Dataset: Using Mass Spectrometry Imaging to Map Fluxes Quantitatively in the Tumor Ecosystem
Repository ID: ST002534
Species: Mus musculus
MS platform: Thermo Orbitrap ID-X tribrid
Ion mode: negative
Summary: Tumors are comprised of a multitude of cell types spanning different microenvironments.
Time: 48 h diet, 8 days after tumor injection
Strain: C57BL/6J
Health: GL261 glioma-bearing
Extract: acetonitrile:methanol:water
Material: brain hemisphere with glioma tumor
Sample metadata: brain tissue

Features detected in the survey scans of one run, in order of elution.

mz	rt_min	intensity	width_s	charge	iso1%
526.865	8.34	1.7e3	39	-	-
350.911	8.37	8.3e3	44	-	-
200.953	8.37	2.1e3	23	-	-
166.975	8.40	2.5e4	10	-	-
350.914	8.40	2.1e4	25	-	-
342.939	8.40	2.1e4	8	-	-
86.974	8.40	5.2e3	17	-	-
702.852	8.40	5.0e3	31	-	-
90.971	8.40	4.6e3	17	-	-
572.814	8.40	3.2e3	15	-	-
538.860	8.40	2.0e3	41	-	-
360.951	8.40	1.7e3	13	-	-
116.072	8.40	1.7e3	17	-	-
564.834	8.40	1.6e3	27	-	-
158.925	8.40	1.6e3	25	-	-
94.990	8.44	2.2e4	63	-	-
138.936	8.44	1.1e4	17	-	-
392.877	8.44	1.0e4	19	-	-
550.833	8.44	9.5e3	50	-	-
111.008	8.44	8.4e3	21	-	-
726.798	8.44	6.4e3	43	1	12
702.843	8.44	3.8e3	25	-	-
75.009	8.44	3.4e3	19	-	-
626.842	8.44	3.3e3	17	-	-
99.020	8.44	3.2e3	25	-	-
90.028	8.44	2.7e3	19	-	-
254.923	8.44	2.6e3	8	-	-
115.004	8.44	2.6e3	12	-	-
121.041	8.44	2.5e3	37	-	-
74.025	8.44	2.4e3	29	-	-
203.020	8.44	2.3e3	13	-	-
279.036	8.44	2.1e3	8	-	-
450.875	8.44	2.0e3	8	-	-
106.965	8.44	2.0e3	19	-	-
538.854	8.44	1.6e3	17	-	-
156.955	8.44	1.4e3	17	-	-
221.030	8.47	3.8e3	10	-	-
403.833	8.47	1.8e3	15	-	-
281.052	8.47	1.6e3	10	-	-
448.899	8.47	1.5e3	13	-	-
295.031	8.47	1.5e3	10	-	-
149.047	8.47	1.4e3	23	-	-
275.018	8.50	2.6e3	8	-	-
215.938	8.50	2.3e3	37	-	-
174.947	8.50	1.7e3	33	-	-
638.814	8.50	1.7e3	25	-	-
461.866	8.50	1.6e3	21	-	-
196.926	8.50	1.6e3	17	-	-
129.019	8.53	5.8e3	10	-	-
617.984	8.53	5.3e3	12	-	-
482.963	8.53	5.1e3	12	-	-
174.965	8.53	3.3e3	10	-	-
156.953	8.53	2.6e3	15	-	-
604.065	8.53	2.4e3	14	-	-
80.965	8.53	2.4e3	21	-	-
77.970	8.53	2.1e3	25	-	-
174.968	8.53	1.7e3	21	-	-
116.035	8.53	1.6e3	21	-	-
174.970	8.53	1.5e3	31	-	-
604.073	8.56	4.7e3	12	-	-
550.827	8.56	4.5e3	23	-	-
366.983	8.56	4.2e3	14	-	-
98.025	8.56	4.2e3	19	-	-
147.030	8.56	3.4e3	15	-	-
174.949	8.56	3.3e3	29	-	-
80.963	8.56	3.2e3	85	-	-
130.087	8.56	3.0e3	23	-	-
121.029	8.56	2.9e3	14	-	-
350.908	8.56	2.6e3	46	-	-
144.975	8.56	2.3e3	21	-	-
220.505	8.56	1.4e3	14	-	-
99.926	8.60	4.0e3	14	-	-
482.959	8.60	3.6e3	14	-	-
105.936	8.60	3.3e3	19	-	-
117.928	8.60	2.4e3	10	-	-
725.815	8.60	1.9e3	14	-	-
748.770	8.60	1.6e3	14	-	-
175.960	8.63	1.2e4	52	-	-
175.025	8.63	5.8e3	10	-	-
184.955	8.63	1.7e3	12	-	-
372.903	8.66	1.5e4	25	-	-
86.974	8.66	6.6e3	25	1	12
234.919	8.66	3.5e3	17	-	-
233.031	8.66	2.4e3	14	-	-
274.876	8.66	2.4e3	27	-	-
207.011	8.66	1.8e3	8	-	-
655.870	8.66	1.6e3	25	-	-
96.960	8.69	1.1e4	27	-	-
96.970	8.69	1.0e4	33	-	-
95.980	8.69	7.4e3	21	-	-
374.867	8.69	3.8e3	40	-	-
148.040	8.69	2.4e3	31	-	-
196.895	8.69	1.7e3	25	-	-
138.936	8.73	8.6e3	23	-	-
92.022	8.73	5.5e3	21	-	-
83.025	8.73	5.2e3	29	-	-
98.025	8.73	4.9e3	25	-	-
726.788	8.73	4.4e3	52	-	-
256.872	8.73	3.8e3	44	-	-
549.846	8.73	2.9e3	52	-	-
648.820	8.73	1.6e3	27	-	-
133.014	8.76	1.7e4	12	1	8
205.035	8.76	1.5e4	12	-	-
161.009	8.76	5.4e3	8	-	-
352.925	8.76	5.0e3	148	-	-
274.878	8.76	3.6e3	19	-	-
235.046	8.76	2.7e3	12	-	-
374.880	8.76	2.4e3	33	-	-
162.893	8.76	2.1e3	10	-	-
118.918	8.79	3.4e3	46	-	-
90.028	8.79	3.0e3	21	-	-
189.004	8.79	2.9e3	12	-	-
74.025	8.79	2.7e3	17	-	-
649.804	8.79	1.7e3	27	-	-
124.040	8.79	1.7e3	17	-	-
350.914	8.82	2.1e4	19	-	-
117.019	8.82	1.5e4	12	-	-
514.954	8.82	1.1e4	10	1	7
168.991	8.82	8.2e3	8	-	-
177.002	8.82	7.1e3	12	-	-
133.013	8.82	6.6e3	12	-	-
75.962	8.82	4.1e3	14	-	-
91.040	8.82	2.2e3	19	-	-
171.139	8.82	2.0e3	17	-	-
528.892	8.82	1.8e3	41	-	-
164.895	8.82	1.5e3	12	-	-
536.937	8.82	1.4e3	8	-	-
75.009	8.86	3.9e3	56	-	-
690.921	8.86	2.1e3	10	-	-
251.041	8.89	9.5e3	16	1	15
159.894	8.89	3.0e3	14	-	-
77.970	8.89	2.1e3	23	-	-
177.040	8.89	1.5e3	12	-	-
207.051	8.92	8.0e3	10	-	-
162.893	8.92	4.0e3	12	-	-
200.953	8.92	2.7e3	23	-	-
160.893	8.92	2.5e3	21	-	-
154.062	8.92	2.5e3	36	-	-
156.895	8.92	2.2e3	21	-	-
74.991	8.92	2.0e3	23	-	-
561.823	8.92	1.5e3	25	-	-
369.000	8.95	1.1e4	11	1	10
173.009	8.95	4.4e3	10	-	-
272.883	8.95	3.9e3	17	-	-
105.936	8.95	3.5e3	15	-	-
92.025	8.95	2.9e3	10	-	-
99.020	8.95	2.8e3	15	-	-
154.947	8.95	2.8e3	8	-	-
276.881	8.95	2.1e3	27	-	-
226.861	8.95	2.0e3	25	-	-
193.024	8.95	1.8e3	17	-	-
116.035	8.95	1.7e3	12	-	-
544.962	8.95	1.7e3	10	-	-
638.033	8.99	1.1e4	11	1	16
140.983	8.99	5.9e3	8	-	-
231.032	8.99	5.1e3	10	-	-
75.962	8.99	4.5e3	10	-	-
123.902	8.99	3.9e3	12	-	-
183.996	8.99	2.0e3	10	-	-
208.535	8.99	1.9e3	10	-	-
324.919	8.99	1.6e3	10	-	-
440.917	9.02	1.0e4	11	-	-
166.975	9.02	8.7e3	10	-	-
100.986	9.02	4.9e3	19	-	-
93.009	9.02	1.7e3	23	-	-
237.025	9.05	1.5e4	13	-	-
138.935	9.05	7.7e3	31	-	-
173.494	9.05	5.2e3	52	-	-
320.979	9.05	4.2e3	9	-	-
267.036	9.05	3.1e3	13	-	-
179.056	9.05	2.1e3	31	-	-
173.009	9.08	9.3e3	9	-	-
234.920	9.08	6.6e3	31	-	-
129.019	9.08	5.8e3	13	-	-
86.974	9.08	4.3e3	25	-	-
163.025	9.08	3.9e3	13	-	-
629.985	9.08	3.1e3	13	-	-
144.975	9.08	3.0e3	33	-	-
91.040	9.08	2.8e3	33	-	-
608.886	9.08	2.7e3	23	-	-
702.851	9.08	2.4e3	66	-	-
159.985	9.08	2.3e3	11	-	-
116.035	9.08	1.8e3	27	-	-
394.837	9.08	1.5e3	27	-	-
83.025	9.11	5.1e3	27	-	-
157.123	9.11	5.0e3	13	-	-
98.025	9.11	4.2e3	11	-	-
102.056	9.11	4.0e3	93	-	-
90.028	9.11	2.9e3	21	-	-
97.041	9.11	1.7e3	29	-	-
149.047	9.11	1.4e3	17	-	-
96.960	9.14	7.5e3	15	-	-
166.054	9.14	7.0e3	27	-	-
87.009	9.14	5.6e3	15	-	-
90.971	9.14	5.6e3	23	-	-
178.051	9.14	4.2e3	46	-	-
326.845	9.14	3.4e3	31	2	36
454.021	9.14	2.8e3	15	-	-
77.970	9.14	2.1e3	8	-	-
116.072	9.14	2.0e3	44	-	-
